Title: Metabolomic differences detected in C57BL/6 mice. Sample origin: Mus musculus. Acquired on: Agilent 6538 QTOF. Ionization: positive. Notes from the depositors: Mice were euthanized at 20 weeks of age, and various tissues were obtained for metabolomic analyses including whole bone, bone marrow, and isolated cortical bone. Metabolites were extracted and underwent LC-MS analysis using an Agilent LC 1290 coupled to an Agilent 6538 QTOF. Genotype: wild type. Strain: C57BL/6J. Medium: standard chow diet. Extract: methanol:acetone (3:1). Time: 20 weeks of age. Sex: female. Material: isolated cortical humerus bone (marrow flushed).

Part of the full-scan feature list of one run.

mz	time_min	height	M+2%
554.921	2.75	1.8e3	-
507.896	2.75	1.5e3	-
548.842	2.78	4.9e3	-
554.364	2.78	3.5e3	-
398.020	2.78	2.7e3	-
333.969	2.78	2.7e3	-
200.970	2.78	2.5e3	-
527.336	2.78	2.4e3	-
466.010	2.78	2.0e3	-
464.997	2.78	1.9e3	-
1051.603	2.78	1.4e3	-
641.358	2.78	1.3e3	-
123.939	2.80	1.0e4	-
496.323	2.80	5.9e3	-
562.351	2.80	4.0e3	-
562.863	2.80	3.4e3	-
219.961	2.80	1.9e3	-
486.931	2.80	1.6e3	-
385.171	2.82	5.2e3	-
1021.617	2.82	5.2e3	-
214.951	2.82	3.0e3	-
562.360	2.82	2.9e3	-
534.821	2.82	2.2e3	-
349.943	2.82	2.1e3	-
236.932	2.82	1.9e3	-
376.039	2.82	1.7e3	-
595.833	2.82	1.6e3	-
527.815	2.85	9.7e3	-
1037.587	2.85	9.1e3	30
583.285	2.85	5.5e3	-
526.833	2.85	4.3e3	-
599.259	2.85	4.2e3	-
556.831	2.85	3.9e3	-
472.104	2.85	3.3e3	-
220.958	2.85	2.1e3	-
548.337	2.85	2.1e3	-
111.036	2.85	1.9e3	-
371.923	2.85	1.8e3	-
650.639	2.85	1.6e3	-
275.886	2.85	1.6e3	-
